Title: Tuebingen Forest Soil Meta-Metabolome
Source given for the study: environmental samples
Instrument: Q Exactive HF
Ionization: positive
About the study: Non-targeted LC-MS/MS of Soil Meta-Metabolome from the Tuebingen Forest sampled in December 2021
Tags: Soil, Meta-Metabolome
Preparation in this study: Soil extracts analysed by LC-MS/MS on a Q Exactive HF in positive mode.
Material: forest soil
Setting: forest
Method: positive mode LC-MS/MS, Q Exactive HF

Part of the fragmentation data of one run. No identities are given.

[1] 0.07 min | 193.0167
+++ (over 40%): 55.055 57.071 73.047 81.070 93.070 95.086 107.085 109.101 119.086 121.065 121.101 133.101 135.080 135.117 137.059 147.117 149.045 149.059 167.055
++ (10 to 40%): 56.050 65.097 69.070 75.027 83.086 85.102 95.050 123.080 147.080 149.096 151.024 169.035 177.091

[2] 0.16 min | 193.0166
+++ (over 40%): 56.050 57.071 73.047 81.070 91.058 93.070 95.086 105.070 107.086 109.101 119.086 121.102 133.101 135.080 135.117 147.117 149.045 149.060 167.055 169.034 193.016
++ (10 to 40%): 55.018 55.055 67.055 68.096 69.070 74.946 104.987 123.118 137.096

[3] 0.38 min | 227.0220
+++ (over 40%): 55.055 57.071 69.070 71.086 83.086 85.101 95.086 97.101 145.101 159.117 173.133 225.197
++ (10 to 40%): 67.055 81.071 136.087 157.101

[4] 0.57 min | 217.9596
+++ (over 40%): 194.943
++ (10 to 40%): 73.047 91.058 176.933 195.942 196.941 200.053 217.959
+ (up to 10%): 57.034 57.071 69.034 79.055 81.071 84.960 86.061 93.071 95.086 107.086 109.102 119.086 121.101 126.017 131.086 133.102 135.117 145.101 147.081 147.117 152.032 159.117 161.097 163.112 175.111 198.024 203.143 212.954

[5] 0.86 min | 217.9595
+++ (over 40%): 194.943
++ (10 to 40%): 73.047 91.058 176.932 195.944 196.939 200.053 217.959
+ (up to 10%): 55.055 57.034 57.071 68.887 69.034 72.045 86.060 90.977 95.085 110.849 119.086 121.101 126.016 131.086 152.031 159.079 159.116 163.112 164.032 174.986 198.025 203.142 212.953

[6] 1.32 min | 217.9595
+++ (over 40%): 194.944
++ (10 to 40%): 176.933 195.943 196.940 200.053 212.953 217.959
+ (up to 10%): 57.034 69.034 73.047 83.105 86.061 90.977 91.058 107.086 109.101 110.136 119.085 123.080 126.016 133.101 152.032 159.117 164.032 173.132 174.985 175.112 175.149 177.933 194.923 198.025 203.143

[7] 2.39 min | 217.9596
+++ (over 40%): 194.943
++ (10 to 40%): 57.034 73.047 176.933 195.943 196.940 200.053 212.954 217.960
+ (up to 10%): 74.042 82.945 90.977 91.058 106.058 121.908 123.080 156.074 164.031 198.023 201.162 203.142

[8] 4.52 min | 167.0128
+++ (over 40%): 84.960
++ (10 to 40%): 102.971 116.966 139.982
+ (up to 10%): 57.045 57.070 80.945 81.070 92.050 93.058 93.070 95.086 98.956 107.086 109.065 115.970 121.101 123.080 125.987 128.951 143.996 144.961 146.961 154.969

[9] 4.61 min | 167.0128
+++ (over 40%): 84.960
++ (10 to 40%): 102.971 116.966 139.982
+ (up to 10%): 57.045 70.066 80.945 81.070 92.050 93.058 98.956 107.086 109.065 121.101 125.986 128.951 143.997 144.961 146.961 154.969

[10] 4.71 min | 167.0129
+++ (over 40%): 84.960
++ (10 to 40%): 102.970 116.966 139.982
+ (up to 10%): 57.045 57.071 80.946 81.070 92.050 93.058 93.070 95.086 98.956 107.086 109.101 121.101 123.117 125.986 128.951 143.997 144.961 146.961 154.969

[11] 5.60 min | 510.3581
+++ (over 40%): 510.358
++ (10 to 40%): 74.097 298.180 299.187
+ (up to 10%): 70.066 80.948 173.133 175.111 180.858 273.813

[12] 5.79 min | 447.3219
+++ (over 40%): 74.097
++ (10 to 40%): 57.070 297.185
+ (up to 10%): 65.962 75.100 90.977 103.033 149.180 298.189

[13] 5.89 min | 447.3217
+++ (over 40%): 74.097
++ (10 to 40%): 57.071 269.190 315.195
+ (up to 10%): 52.033 149.096 227.142 270.192 297.184 316.196 369.758 382.248 432.073

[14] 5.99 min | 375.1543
+++ (over 40%): 74.097 375.154
+ (up to 10%): 107.086 159.117 244.295 246.805 270.155

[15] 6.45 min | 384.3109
+++ (over 40%): 74.097
++ (10 to 40%): 57.071 185.096
+ (up to 10%): 75.101 80.948 95.086 107.086 109.101 121.101 127.968 145.102 167.106 173.134 186.100 199.113 376.177 376.404

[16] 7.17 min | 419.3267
+++ (over 40%): 74.097
++ (10 to 40%): 57.071 71.086 85.102 149.023
+ (up to 10%): 80.948 90.977 110.957 125.983 149.096 189.987 269.190 287.198 394.857

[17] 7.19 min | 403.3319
+++ (over 40%): 74.097
++ (10 to 40%): 57.071 253.195
+ (up to 10%): 55.086 75.100 80.948 211.148

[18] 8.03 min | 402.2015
+++ (over 40%): 74.097 343.164
++ (10 to 40%): 57.071 104.009 219.002 344.167 402.202
+ (up to 10%): 59.054 80.948 83.086 85.047 95.086 118.033 195.209 253.195 255.149 303.341 333.146 343.210

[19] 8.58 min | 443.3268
+++ (over 40%): 74.097
++ (10 to 40%): 57.070 218.086 311.200
+ (up to 10%): 73.048 81.070 91.058 95.086 105.069 107.086 145.101 155.085 199.144 225.163 227.060 267.208 303.317 312.203 313.214

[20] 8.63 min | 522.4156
+++ (over 40%): 74.097
+ (up to 10%): 57.071 65.089 66.025 81.070 109.101 303.337 357.975 377.341 450.398 493.289

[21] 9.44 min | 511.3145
+++ (over 40%): 74.097
++ (10 to 40%): 57.071
+ (up to 10%): 75.100 81.070 89.060 93.071 95.086 107.086 109.101 121.102 133.102 135.117 147.117 218.909 379.190

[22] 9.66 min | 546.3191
+++ (over 40%): 74.097 546.319
+ (up to 10%): 57.071 69.071 75.100 81.071 82.027 93.070 95.086 107.086 109.101 119.086 121.102 133.101 135.117 343.164 380.221 381.223 434.228

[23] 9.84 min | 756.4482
+++ (over 40%): 347.183 756.448
++ (10 to 40%): 74.097 317.172 348.186
+ (up to 10%): 57.071 81.071 84.047 95.086 97.029 107.086 109.102 121.101 127.112 164.080 179.105 216.941 318.176 349.188 415.245 432.254 459.272 553.351 615.388 616.391 726.441 727.437

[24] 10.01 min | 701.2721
+++ (over 40%): 74.097
++ (10 to 40%): 57.071 701.273
+ (up to 10%): 75.100 81.071 89.060 90.977 95.086 107.086 109.101 119.086 121.101 123.117 133.086 133.101 135.117 145.101 147.117 158.965 159.117 173.133 187.112 191.178 197.134 226.951 253.196 353.210 371.185 385.201

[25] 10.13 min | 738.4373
+++ (over 40%): 74.097
++ (10 to 40%): 57.071 347.183 738.436
+ (up to 10%): 75.100 81.070 93.070 95.086 107.086 109.102 119.086 121.101 123.117 133.101 135.117 145.101 147.117 155.086 159.117 173.133 187.112 191.180 197.133 211.148 236.149 253.195 269.190 287.201 317.173 348.188

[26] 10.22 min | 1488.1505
+++ (over 40%): 511.376 512.379
++ (10 to 40%): 217.816
+ (up to 10%): 114.064 217.842 303.232 303.325 511.290 513.382 519.260 552.395 553.402

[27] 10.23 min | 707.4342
+++ (over 40%): 74.097
++ (10 to 40%): 57.071 707.429
+ (up to 10%): 75.100 81.070 93.070 95.086 105.070 107.086 109.102 119.086 121.101 123.117 133.101 135.117 147.116 159.117 173.133 187.112 191.180 211.148 253.195 271.204 315.193 317.210 325.162 405.263 587.394 647.415

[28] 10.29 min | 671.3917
+++ (over 40%): 74.097 337.177 357.203 671.391
++ (10 to 40%): 338.181 339.193 358.207 373.199
+ (up to 10%): 57.071 69.071 75.100 81.070 93.070 95.086 107.086 109.102 121.101 123.117 133.101 135.117 147.117 149.096 159.117 173.132 187.111 191.180 203.107 253.195 321.178 340.197 353.173 355.189 359.216 371.182 375.219 627.400

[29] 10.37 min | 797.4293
+++ (over 40%): 369.188 469.241 583.309 683.361 797.428
++ (10 to 40%): 74.097 355.172 455.225 470.244 483.257 569.293 570.296 584.312 597.325 684.364 697.377
+ (up to 10%): 57.070 75.927 109.101 141.016 255.120 269.135 337.163 351.178 356.175 370.192 383.203 451.230 456.227 471.247 484.259 585.315 598.327 685.363 698.380 699.380

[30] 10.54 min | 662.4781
+++ (over 40%): 74.097
++ (10 to 40%): 57.071 187.112 275.201
+ (up to 10%): 75.100 161.133 189.128 257.190 269.190 276.204 315.195

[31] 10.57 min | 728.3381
+++ (over 40%): 74.097
++ (10 to 40%): 57.071 173.133 187.112
+ (up to 10%): 75.100 81.071 93.070 95.086 107.086 109.102 119.086 121.101 131.086 133.101 135.117 145.101 147.117 159.117 174.136 185.133 191.180 255.211 287.125 299.126 315.195 369.204

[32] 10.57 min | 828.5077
+++ (over 40%): 74.097
++ (10 to 40%): 69.071 97.065
+ (up to 10%): 75.100 81.070 95.086 107.086 109.101 119.086 187.111 211.148 216.908 246.132 253.195 269.191 299.200 315.194

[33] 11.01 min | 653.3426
+++ (over 40%): 74.097
++ (10 to 40%): 57.071 337.177 339.192 358.120 373.144
+ (up to 10%): 75.100 81.070 95.086 107.085 109.102 121.101 147.117 191.179 203.179 338.181 359.123 373.233 374.147 539.343 541.361

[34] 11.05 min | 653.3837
+++ (over 40%): 74.097 358.119 373.143
++ (10 to 40%): 357.112 359.123 374.146
+ (up to 10%): 57.071 75.100 259.112 271.112 286.135 287.107 288.110 299.107 302.129 303.135 313.122 315.101 317.152 318.088 327.101 330.124 342.125 343.094 345.107 345.151 360.127 375.150 635.371 653.381

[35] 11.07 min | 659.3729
+++ (over 40%): 74.097
++ (10 to 40%): 57.071 411.158 425.175 468.193 469.197
+ (up to 10%): 75.100 81.070 89.060 95.086 107.086 109.101 119.086 121.102 135.117 191.179 268.072 271.206 358.119 373.143 374.147 395.120 410.150 412.162 426.178 453.170 470.200 659.365

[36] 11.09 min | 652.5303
+++ (over 40%): 74.097
++ (10 to 40%): 57.071 358.120 373.144
+ (up to 10%): 75.100 81.071 95.086 109.101 121.102 191.180 359.123 374.147

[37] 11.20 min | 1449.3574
+++ (over 40%): 1449.358
+ (up to 10%): 101.042 107.086 158.964 161.035 161.146 167.057 226.952 285.010 286.010 287.007 301.060 355.070 359.028 361.025 958.182

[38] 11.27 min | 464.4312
+++ (over 40%): 74.097
++ (10 to 40%): 57.071 89.060
+ (up to 10%): 75.100 95.086 107.086 133.086 411.504

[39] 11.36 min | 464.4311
+++ (over 40%): 74.097
++ (10 to 40%): 57.071 89.060
+ (up to 10%): 75.100 95.086 110.113 133.086 135.117 285.011 303.322 346.020

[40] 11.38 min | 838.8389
+++ (over 40%): 74.097 226.951
++ (10 to 40%): 90.977 158.964 216.905
+ (up to 10%): 75.100 81.071 93.071 95.086 107.086 109.102 119.086 121.101 123.117 133.101 135.117 159.116 173.132 191.179 211.148 253.194 294.939 299.200 303.317 315.196 362.927 430.908
